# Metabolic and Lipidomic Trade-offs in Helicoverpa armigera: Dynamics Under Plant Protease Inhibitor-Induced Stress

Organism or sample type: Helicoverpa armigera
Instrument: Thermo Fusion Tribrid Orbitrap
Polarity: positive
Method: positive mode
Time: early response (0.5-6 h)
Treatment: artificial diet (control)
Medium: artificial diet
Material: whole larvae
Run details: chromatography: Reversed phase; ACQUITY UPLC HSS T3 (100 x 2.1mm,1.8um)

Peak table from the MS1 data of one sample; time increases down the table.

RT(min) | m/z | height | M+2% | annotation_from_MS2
11.50 | 944.7555 | 2.6e6 | - |
11.52 | 689.5593 | 1.4e7 | 8 |
11.52 | 538.5194 | 7.4e6 | 6 |
11.52 | 562.5195 | 4.9e6 | 6 |
11.52 | 752.5591 | 4.0e6 | 10 |
11.52 | 520.5088 | 3.5e6 | 7 |
11.52 | 751.5725 | 2.1e6 | 87 |
11.52 | 728.6034 | 1.8e6 | - |
11.55 | 729.5908 | 7.9e7 | 11 | C41H82N2O6P+
11.55 | 759.5994 | 3.2e6 | 14 |
11.58 | 744.5942 | 1.2e6 | - |
11.61 | 744.5543 | 2.0e8 | 11 |
11.61 | 599.5035 | 1.3e6 | - |
11.64 | 634.5409 | 1.6e8 | 9 |
11.64 | 772.5854 | 5.8e7 | 13 | C43H82NO8P [M+H]+
11.64 | 728.5596 | 1.4e7 | - | C41H79NO7P+
11.64 | 639.4958 | 1.2e7 | 7 |
11.64 | 770.5699 | 7.4e6 | - | C43H81NO8P+
11.64 | 608.5250 | 6.7e6 | 7 |
11.64 | 766.5358 | 6.3e6 | 11 |
11.64 | 617.5143 | 4.3e6 | 13 | C39H69O5+
11.64 | 752.6033 | 2.2e6 | 14 |
11.64 | 337.2734 | 2.1e6 | - |
11.64 | 655.4703 | 1.2e6 | - |
11.67 | 279.2317 | 5.9e6 | - |
11.70 | 568.5665 | 7.8e7 | 8 | C36H74NO3+
11.70 | 490.4255 | 1.7e7 | 6 | C31H56NO3+
11.70 | 473.3989 | 6.2e6 | 7 | alpha-TOCHOPHERYL ACETATE, C31H52O3 [M+H]+
11.70 | 794.5662 | 1.5e6 | - |
11.70 | 532.4396 | 1.2e6 | - |
11.73 | 798.6008 | 4.7e6 | 14 | C45H85NO8P+
11.73 | 749.6177 | 3.1e6 | 12 |
11.73 | 596.5252 | 1.8e6 | - | DG 33:2, C36H66O5 [M+NH4]+
11.73 | 719.6076 | 1.1e6 | 16 |
11.76 | 732.5549 | 3.1e6 | - |
11.76 | 537.5355 | 2.2e6 | - |
11.76 | 946.7709 | 1.6e6 | - |
11.79 | 760.5856 | 3.1e8 | 11 | C42H82NO8P [M+H]+
11.79 | 734.5698 | 9.9e6 | 10 |
11.79 | 594.5823 | 5.9e6 | 10 | C38H76NO3+
11.84 | 582.5456 | 1.4e6 | - |
11.84 | 564.5352 | 1.1e6 | - |
11.87 | 663.4542 | 1.5e8 | 11 |
11.87 | 680.4806 | 1.2e8 | 12 |
11.87 | 685.4357 | 3.8e6 | 13 |
11.87 | 546.5247 | 3.3e6 | - |
11.87 | 762.6191 | 1.5e6 | - |
11.87 | 707.4908 | 1.2e6 | - |
11.90 | 731.6066 | 1.8e8 | 12 | C41H84N2O6P+
11.90 | 773.6173 | 8.5e6 | - |
11.90 | 753.5888 | 5.1e6 | 8 | C41H83N2NaO6P+
11.93 | 731.5687 | 1.3e6 | - |
11.96 | 728.5594 | 6.2e7 | - | C41H79NO7P+
11.96 | 750.5413 | 2.6e6 | - |
11.96 | 761.6191 | 2.5e6 | - |
11.99 | 786.6452 | 3.7e6 | - |
11.99 | 743.6066 | 3.3e6 | 13 | SM 37:2;O2, C42H83N2O6P [M+H]+
11.99 | 798.0939 | 1.4e6 | - |
12.01 | 786.6017 | 6.6e8 | 13 | C44H85NO8P+
12.01 | 812.6168 | 2.6e7 | 15 | C46H87NO8P+
12.04 | 650.5360 | 1.9e6 | - | C39H68O6 [M+NH4]+
12.07 | 610.5409 | 5.6e7 | 10 |
12.07 | 746.5702 | 3.6e7 | 11 |
12.07 | 730.5756 | 2.3e7 | 12 | C41H81NO7P+
12.07 | 786.5588 | 4.5e6 | 9 |
12.07 | 615.4964 | 4.5e6 | 7 |
12.07 | 676.5516 | 2.4e6 | - | C41H70O6 [M+NH4]+
12.07 | 337.2737 | 2.1e6 | - | C21H37O3+
12.07 | 786.5465 | 1.8e6 | 21 |
12.07 | 787.5607 | 1.8e6 | - |
12.07 | 575.5038 | 1.6e6 | - | C37H67O4+
12.07 | 313.2736 | 1.4e6 | - |
12.07 | 593.5144 | 1.2e6 | - |
12.10 | 636.5568 | 1.5e8 | 10 | DG 36:3, C39H70O5 [M+NH4]+
12.10 | 601.5196 | 2.8e6 | - |
12.10 | 619.5301 | 2.7e6 | - |
12.10 | 339.2893 | 1.7e6 | - |
12.10 | 584.5619 | 1.4e6 | - |
12.10 | 948.7870 | 1.1e6 | - |
12.13 | 641.5120 | 8.3e6 | - | C39H70O5 [M+Na]+
12.13 | 920.7563 | 1.5e6 | - |
12.13 | 780.6530 | 1.4e6 | - |
12.16 | 754.5754 | 7.6e6 | - | C43H81NO7P+
12.16 | 590.5511 | 3.5e6 | 14 |
12.16 | 768.5523 | 1.5e6 | - |
12.19 | 566.5511 | 1.8e7 | - | C36H72NO3+
12.19 | 548.5405 | 6.0e6 | 8 |
12.19 | 717.5915 | 2.2e6 | - | C40H82N2O6P+
12.19 | 600.5204 | 1.4e6 | - |
12.19 | 640.6243 | 1.2e6 | - |
12.21 | 808.5832 | 1.6e7 | 11 |
12.21 | 734.6270 | 6.2e6 | 5 |
12.21 | 588.5332 | 1.8e6 | - |
12.21 | 763.6339 | 1.1e6 | - |
12.24 | 775.6333 | 1.3e7 | - |
12.24 | 742.5755 | 3.7e6 | - | C42H81NO7P+
12.24 | 927.7488 | 1.4e6 | - |
12.27 | 774.6019 | 2.1e7 | 11 |
12.27 | 876.5708 | 1.4e6 | - |
12.36 | 624.5568 | 2.5e6 | - | DG 35:2, C38H70O5 [M+NH4]+
12.36 | 796.5835 | 1.1e6 | - |
12.36 | 767.6044 | 1.1e6 | 13 |
12.40 | 745.6226 | 2.2e7 | 10 | C42H85N2O6P [M+H]+
12.40 | 757.6223 | 1.6e7 | - | C43H85N2O6P [M+H]+
12.40 | 565.5672 | 3.8e6 | 9 |
12.40 | 610.5775 | 2.7e6 | - | C38H76NO4+
12.40 | 788.6339 | 2.3e6 | - |
12.40 | 744.5917 | 2.1e6 | - |
12.40 | 657.5071 | 2.1e6 | - |
12.40 | 604.5670 | 2.0e6 | 8 |
12.40 | 592.5671 | 1.5e6 | - |
12.40 | 592.5306 | 1.4e6 | - |
12.40 | 1184.0038 | 1.3e6 | - |
12.40 | 752.5578 | 1.2e6 | - |
12.40 | 922.7720 | 1.2e6 | - |
12.43 | 652.5518 | 1.9e7 | 9 | C39H74NO6+
12.43 | 586.5412 | 5.5e6 | 7 | DG 32:0, C35H68O5 [M+NH4]+
12.43 | 591.4966 | 5.2e6 | - |
12.43 | 551.5039 | 3.0e6 | 10 |
12.43 | 293.2476 | 2.9e6 | - | C19H33O2+
12.43 | 574.5563 | 2.2e6 | - | C38H72NO2+
12.43 | 580.5670 | 1.8e6 | - |
12.46 | 1186.0196 | 3.9e6 | 29 |
12.46 | 678.5675 | 3.3e6 | 10 | C41H72O6 [M+NH4]+
12.49 | 596.5984 | 6.7e7 | 9 | C38H78NO3+
12.49 | 612.5569 | 2.9e7 | 9 | DG 34:1, C37H70O5 [M+NH4]+
12.49 | 617.5122 | 6.8e6 | 8 | C37H70NaO5+
12.49 | 577.5196 | 1.5e6 | 9 | C37H69O4+
12.49 | 313.2737 | 1.2e6 | - |
12.52 | 732.5905 | 4.2e6 | 11 | C41H83NO7P+
12.52 | 339.2894 | 2.4e6 | - | C21H39O3+
12.52 | 595.5308 | 1.1e6 | - |
12.55 | 756.5913 | 3.6e7 | - | C43H83NO7P+
12.55 | 928.7609 | 1.7e7 | - |
12.55 | 800.6169 | 1.3e7 | 15 | C45H86NO8P [M+H]+
12.55 | 770.6069 | 2.1e6 | 10 |
12.55 | 778.5737 | 2.0e6 | - |
12.55 | 688.6094 | 1.6e6 | - |
12.55 | 621.5461 | 1.3e6 | - |
12.58 | 638.5726 | 7.1e7 | 10 | DG 36:2, C39H72O5 [M+NH4]+
12.58 | 643.5277 | 9.6e6 | 10 |
12.58 | 622.6139 | 9.5e6 | 8 | C40H80NO3+
12.58 | 777.6499 | 2.8e6 | 16 |
12.58 | 603.5352 | 1.7e6 | 9 | C39H71O4+
12.58 | 782.6677 | 1.3e6 | 17 |
12.61 | 664.5882 | 3.6e6 | 13 | DG 38:3, C41H74O5 [M+NH4]+
12.61 | 789.6450 | 2.3e6 | - |
12.61 | 926.7454 | 2.2e6 | - |
12.61 | 612.5932 | 2.0e6 | 9 |
12.64 | 758.6065 | 1.9e7 | 9 | C43H85NO7P+
12.64 | 780.5894 | 1.3e6 | - | C43H84NNaO7P+
12.64 | 629.5554 | 1.1e6 | - |
12.67 | 618.5825 | 2.0e6 | 10 |
12.70 | 790.6506 | 1.5e6 | - |
12.70 | 933.7170 | 1.5e6 | - |
12.73 | 788.6171 | 1.9e8 | 13 | C44H86NO8P [M+H]+
12.73 | 762.6018 | 1.2e7 | 15 | PC 34:0, C42H84NO8P [M+H]+
12.73 | 810.5992 | 9.6e6 | - | C44H86NNaO8P+
12.73 | 801.6489 | 5.1e6 | - |
12.73 | 594.5827 | 4.1e6 | - |
12.73 | 628.5518 | 2.5e6 | - | TG 34:0, C37H70O6 [M+NH4]+
12.73 | 626.5728 | 1.3e6 | - | DG 35:1, C38H72O5 [M+NH4]+
12.82 | 878.5873 | 1.2e6 | 15 |
12.85 | 759.6383 | 2.9e7 | - | SM 38:1;O2, C43H87N2O6P [M+H]+
12.85 | 772.6229 | 5.9e6 | 12 | C44H87NO7P+
12.85 | 935.7321 | 3.8e6 | - |
12.85 | 781.6213 | 2.8e6 | 13 | C43H87N2O6P [M+Na]+
12.85 | 654.5678 | 2.1e6 | 11 | C39H72O6 [M+NH4]+
12.85 | 771.6386 | 1.2e6 | - | SM 39:2;O2, C44H87N2O6P [M+H]+
12.88 | 840.6488 | 3.5e6 | 14 |
12.88 | 696.5936 | 1.4e6 | 16 | C45H78NO4+
12.92 | 682.6354 | 2.0e6 | 12 | C42H83NO5 [M+H]+
12.92 | 638.6086 | 1.2e6 | - |
12.95 | 930.7767 | 1.3e7 | - | C57H104NO8+
12.95 | 902.7459 | 2.1e6 | - |
12.98 | 614.5728 | 8.2e6 | 9 | DG 34:0, C37H72O5 [M+NH4]+
12.98 | 904.7613 | 7.3e6 | - |
12.98 | 619.5281 | 5.5e6 | 8 |
12.98 | 579.5354 | 4.1e6 | 8 | C37H71O4+
13.01 | 814.6330 | 2.5e7 | 16 | C46H88NO8P [M+H]+
13.01 | 640.5886 | 8.9e6 | 10 | DG 36:1, C39H74O5 [M+NH4]+
13.01 | 645.5438 | 2.2e6 | 11 |
13.01 | 909.7169 | 2.0e6 | - |
13.04 | 913.7694 | 5.7e6 | - |
13.07 | 937.7469 | 6.4e6 | - | C57H102NaO8+
13.07 | 666.6040 | 4.0e6 | 10 | DG 38:2, C41H76O5 [M+NH4]+
13.07 | 760.6224 | 2.0e6 | 8 | C43H87NO7P+
13.07 | 836.6152 | 1.4e6 | 13 |
13.10 | 624.6298 | 3.1e7 | 10 |
13.10 | 932.7921 | 1.3e7 | - | C57H106NO8+
13.10 | 906.7770 | 8.4e6 | - | C55H104NO8+
13.10 | 761.6499 | 4.2e6 | 14 |
13.10 | 803.6648 | 3.9e6 | - |
13.10 | 911.7319 | 3.9e6 | - |
13.23 | 910.7505 | 1.5e7 | - | C57H100NO7+
13.23 | 656.5831 | 4.6e6 | 9 | TG 36:0, C39H74O6 [M+NH4]+
13.23 | 915.7059 | 4.6e6 | - |
13.23 | 884.7351 | 2.2e6 | - |
13.23 | 798.6383 | 1.3e6 | - | C46H88NO7P [M+H]+
13.23 | 878.7465 | 1.1e6 | - |
13.26 | 802.6333 | 4.0e6 | 12 | PC 37:1, C45H88NO8P [M+H]+
13.26 | 773.6542 | 3.2e6 | - | SM 39:1;O2, C44H89N2O6P [M+H]+
13.29 | 647.4600 | 1.7e8 | 11 | C42H64O3P+
13.29 | 785.6541 | 3.3e6 | - | C45H90N2O6P+
13.29 | 939.7613 | 2.8e6 | 18 |
13.29 | 682.5989 | 2.7e6 | 9 | TG 38:1, C41H76O6 [M+NH4]+
13.29 | 913.7463 | 2.1e6 | 16 |
13.32 | 934.8076 | 4.6e6 | 20 |
13.32 | 908.7926 | 3.7e6 | 16 | C55H106NO8+
13.36 | 814.6712 | 1.8e7 | 18 | C47H93NO7P+
13.39 | 872.7350 | 1.3e6 | - |
13.39 | 879.7467 | 1.1e6 | - |
13.42 | 860.7349 | 9.3e6 | - |
13.42 | 642.6041 | 6.5e6 | 8 | DG 36:0, C39H76O5 [M+NH4]+
13.42 | 647.5580 | 3.7e6 | 10 |
13.42 | 607.5666 | 2.5e6 | 9 | C39H75O4+
13.42 | 865.6902 | 2.1e6 | - |
13.42 | 668.6197 | 1.4e6 | - | DG 38:1, C41H78O5 [M+NH4]+
13.42 | 834.7193 | 1.1e6 | - |
13.48 | 891.7060 | 3.4e6 | - |
13.48 | 869.7240 | 1.3e6 | - |
13.51 | 912.7668 | 1.2e8 | - |
13.51 | 917.7206 | 2.5e7 | - |
13.51 | 886.7507 | 2.0e7 | - |
13.51 | 939.7790 | 4.2e6 | - |
13.51 | 933.6954 | 1.5e6 | - |
13.57 | 684.6146 | 2.4e6 | 11 | TG 38:0, C41H78O6 [M+NH4]+
13.57 | 699.5965 | 1.8e6 | 9 |
13.60 | 874.7507 | 3.5e6 | - |
13.60 | 918.8031 | 1.2e6 | - |
13.64 | 900.7665 | 1.2e6 | - |
13.67 | 787.6700 | 2.6e6 | - |
13.67 | 867.7061 | 2.1e6 | - |
13.67 | 710.6304 | 1.4e6 | 10 | TG 40:1, C43H80O6 [M+NH4]+
13.73 | 836.7351 | 1.9e6 | - |
13.76 | 862.7507 | 8.6e6 | - |
13.76 | 871.7399 | 1.1e6 | - |
13.79 | 914.7821 | 1.7e8 | - |
13.79 | 888.7668 | 1.1e8 | - | C55H102NO7+
13.79 | 919.7361 | 2.0e7 | - |
13.79 | 893.7211 | 1.2e7 | - |
13.79 | 816.6487 | 6.6e6 | 15 | C46H90NO8P [M+H]+
13.79 | 941.7928 | 5.1e6 | - |
13.79 | 935.7108 | 1.3e6 | - |
13.79 | 884.7363 | 1.2e6 | - |
13.85 | 812.6559 | 3.3e7 | 17 |
13.85 | 795.6296 | 2.3e6 | 24 |
13.88 | 876.7665 | 3.7e6 | - |
13.88 | 817.6118 | 1.7e6 | 22 |
13.88 | 892.7402 | 1.5e6 | - |
13.91 | 712.6457 | 1.8e6 | 9 | TG 40:0, C43H82O6 [M+NH4]+
13.91 | 800.6538 | 1.6e6 | - | PC O-38:2, C46H90NO7P [M+H]+
13.94 | 902.7818 | 2.7e6 | - |
13.94 | 838.7502 | 1.2e6 | 20 | C51H100NO7+
13.97 | 764.6769 | 1.7e6 | - |
14.01 | 816.7079 | 1.2e7 | 17 |
14.01 | 842.6641 | 3.6e6 | 16 | C48H92NO8P [M+H]+
14.01 | 772.6491 | 1.3e6 | - |
14.04 | 890.7814 | 1.2e8 | - | C55H104NO7+
14.04 | 916.7964 | 1.2e8 | - |
14.04 | 921.7509 | 1.2e7 | - |
14.04 | 895.7360 | 1.1e7 | - |
14.04 | 790.6921 | 2.5e6 | - | TG 46:3, C49H88O6 [M+NH4]+
14.04 | 869.7212 | 1.5e6 | - |
14.07 | 864.7656 | 1.3e7 | - |
14.07 | 842.7236 | 1.1e7 | - | TG 50:5, C53H92O6 [M+NH4]+
14.07 | 943.8091 | 3.5e6 | 17 |
14.09 | 868.7392 | 1.9e7 | - | TG 52:6, C55H94O6 [M+NH4]+
14.09 | 942.8137 | 2.3e6 | - |
14.09 | 873.6946 | 1.3e6 | - |
14.12 | 894.7543 | 5.2e7 | - |
14.15 | 899.7099 | 3.4e6 | 22 |
14.15 | 778.6924 | 1.5e6 | - | TG 45:2, C48H88O6 [M+NH4]+
14.18 | 830.7237 | 7.9e6 | - | TG 49:4, C52H92O6 [M+NH4]+
14.18 | 878.7817 | 1.8e6 | - |
14.21 | 882.7556 | 7.9e6 | 20 | TG 53:6, C56H96O6 [M+NH4]+
14.21 | 904.7969 | 3.3e6 | - |
14.21 | 804.7081 | 2.9e6 | - | TG 47:3, C50H90O6 [M+NH4]+
14.24 | 892.7968 | 5.1e7 | 18 |
14.24 | 856.7395 | 2.8e7 | - | TG 51:5, C54H94O6 [M+NH4]+
14.24 | 866.7814 | 7.1e6 | 17 |
14.24 | 923.7655 | 4.9e6 | 21 |
14.24 | 897.7501 | 4.6e6 | - |
14.24 | 861.6952 | 2.1e6 | - |
14.24 | 766.6925 | 2.1e6 | 14 | TG 44:1, C47H88O6 [M+NH4]+
14.24 | 740.6770 | 1.3e6 | 16 |
14.24 | 823.6797 | 1.2e6 | - |
14.27 | 818.7237 | 2.1e7 | - |
14.27 | 792.7081 | 1.8e7 | 15 |
14.27 | 849.6945 | 5.1e6 | - |
14.30 | 844.7393 | 1.3e8 | - | TG 50:4, C53H94O6 [M+NH4]+
14.30 | 847.7488 | 4.8e6 | - |
14.33 | 918.8117 | 4.4e7 | 20 | C57H104O7 [M+NH4]+
14.33 | 599.5035 | 4.6e6 | - |
14.33 | 879.7437 | 1.9e6 | - |
14.33 | 875.7107 | 1.8e6 | - |
14.33 | 202.0777 | 1.8e6 | - |
14.33 | 969.7134 | 1.8e6 | - |
14.33 | 203.0855 | 1.3e6 | - |
14.36 | 896.7707 | 1.0e9 | - |
14.36 | 870.7547 | 1.1e8 | - |
14.36 | 901.7251 | 1.3e7 | - |
14.36 | 923.7825 | 6.9e6 | 22 |
14.36 | 880.7183 | 2.2e6 | 20 |
14.36 | 224.1910 | 1.9e6 | - |
14.36 | 224.1946 | 1.3e6 | - |
14.36 | 224.4416 | 1.3e6 | - |
14.36 | 888.8589 | 1.2e6 | - |
14.36 | 922.7858 | 1.1e6 | - |
14.39 | 896.7293 | 4.2e6 | - |
14.39 | 897.7200 | 3.1e6 | - |
14.39 | 896.7039 | 2.1e6 | - |
14.39 | 896.6889 | 1.1e6 | - |
14.42 | 944.8283 | 4.1e6 | - | C59H110NO7+
14.42 | 780.7081 | 1.8e6 | - | TG 45:1, C48H90O6 [M+NH4]+
14.42 | 906.8119 | 1.7e6 | - |
14.42 | 896.8527 | 1.1e6 | - |
14.45 | 806.7236 | 5.6e6 | - | TG 47:2, C50H92O6 [M+NH4]+
14.45 | 897.8255 | 2.5e6 | - |
14.48 | 884.7705 | 2.3e7 | 19 |
14.48 | 863.7099 | 1.6e6 | - | C54H96O6 [M+Na]+
14.48 | 910.7861 | 1.2e6 | - | TG 55:6, C58H100O6 [M+NH4]+
14.51 | 700.6274 | 1.7e8 | 9 |
14.51 | 858.7546 | 8.2e7 | 19 | TG 51:4, C54H96O6 [M+NH4]+
14.51 | 832.7390 | 1.9e7 | 16 | TG 49:3, C52H94O6 [M+NH4]+
14.51 | 683.6006 | 1.4e7 | 9 |
14.51 | 705.5824 | 4.2e6 | - |
14.51 | 727.6380 | 2.2e6 | - |
14.51 | 703.6257 | 2.0e6 | - |
14.54 | 794.7233 | 7.3e6 | 20 |
14.54 | 921.8308 | 5.1e6 | - |
14.54 | 851.7090 | 1.9e6 | - | C53H96O6 [M+Na]+
14.54 | 768.7070 | 1.4e6 | - |
14.56 | 846.7544 | 1.2e8 | - |
14.56 | 820.7389 | 4.7e7 | - | TG 48:2, C51H94O6 [M+NH4]+
14.56 | 849.7640 | 4.2e6 | - |
14.56 | 694.6710 | 1.6e6 | - | C44H88NO4+
14.59 | 877.7252 | 6.9e6 | - |
14.59 | 898.8374 | 4.9e6 | - |
14.59 | 872.8205 | 4.6e6 | 16 |
14.59 | 898.7184 | 1.7e6 | - |
14.59 | 872.7060 | 1.6e6 | - |
14.62 | 898.7039 | 1.2e6 | - |
14.62 | 872.6921 | 1.1e6 | - |
14.65 | 872.7204 | 5.3e6 | - |
14.65 | 898.7332 | 5.2e6 | - |
14.65 | 924.8012 | 2.7e6 | - |
14.65 | 898.8531 | 1.9e6 | - |
14.65 | 218.1910 | 1.5e6 | - |
14.68 | 898.7856 | 8.3e8 | - | TG 54:5, C57H100O6 [M+NH4]+
14.68 | 872.7704 | 7.9e8 | - |
14.68 | 903.7404 | 7.7e6 | - | C57H100O6 [M+Na]+
14.68 | 925.7974 | 5.8e6 | - |
14.68 | 946.8440 | 2.5e6 | - |
14.68 | 224.6947 | 1.7e6 | - |
14.68 | 881.7597 | 1.4e6 | - |
14.68 | 224.9453 | 1.1e6 | - |
14.71 | 878.7282 | 4.0e6 | - |
14.74 | 860.7704 | 5.9e7 | 19 | TG 51:3, C54H98O6 [M+NH4]+
14.74 | 808.7390 | 2.7e6 | 22 |
14.76 | 886.7857 | 3.9e7 | 24 | TG 53:4, C56H100O6 [M+NH4]+
14.76 | 834.7545 | 2.0e7 | 17 |
14.76 | 912.8012 | 4.0e6 | - | TG 55:5, C58H102O6 [M+NH4]+
14.82 | 822.7544 | 3.0e7 | - | TG 48:1, C51H96O6 [M+NH4]+
14.82 | 796.7393 | 2.2e6 | - | TG 46:0, C49H94O6 [M+NH4]+
14.85 | 874.7856 | 9.1e8 | - |
14.85 | 900.8006 | 5.5e8 | - |
14.85 | 848.7700 | 1.2e8 | - | TG 50:2, C53H98O6 [M+NH4]+
14.85 | 722.7020 | 3.8e6 | - | C46H92NO4+
14.85 | 601.5188 | 2.9e6 | - | C39H69O4+
14.85 | 875.8370 | 2.2e6 | - |
14.85 | 218.6948 | 1.7e6 | - |
14.85 | 575.5033 | 1.7e6 | - |
14.85 | 882.5071 | 1.4e6 | - |
14.85 | 867.1672 | 1.3e6 | - |
14.85 | 875.7233 | 1.2e6 | - |
14.85 | 853.7263 | 1.1e6 | - |
14.85 | 218.9454 | 1.1e6 | - |
14.93 | 926.8171 | 1.3e7 | - | TG 56:5, C59H104O6 [M+NH4]+
14.93 | 874.8366 | 3.3e6 | - |
14.93 | 874.7212 | 1.9e6 | - |
14.93 | 874.8645 | 1.1e6 | - |
14.96 | 879.7405 | 7.6e6 | - | C55H100O6 [M+Na]+
14.96 | 905.7557 | 4.3e6 | - |
14.96 | 900.8538 | 2.5e6 | - |
14.96 | 810.7552 | 1.5e6 | - |
14.96 | 929.8225 | 1.1e6 | - |
14.96 | 218.6982 | 1.1e6 | - |
14.96 | 874.7070 | 1.1e6 | - |
14.99 | 862.7862 | 3.2e7 | 17 | TG 51:2, C54H100O6 [M+NH4]+
14.99 | 836.7703 | 9.1e6 | 15 | TG 49:1, C52H98O6 [M+NH4]+
15.02 | 888.8011 | 4.6e7 | 21 |
15.02 | 914.8167 | 1.2e7 | - | TG 55:4, C58H104O6 [M+NH4]+
15.02 | 874.7459 | 3.3e6 | - |
15.10 | 876.8004 | 4.3e8 | - | TG 52:2, C55H102O6 [M+NH4]+
15.10 | 850.7857 | 8.5e7 | 19 |
15.10 | 577.5187 | 1.5e6 | - | C37H69O4+
15.10 | 603.5347 | 1.2e6 | - | C39H71O4+
15.13 | 876.7502 | 2.8e6 | - |
15.13 | 876.7608 | 2.1e6 | - |
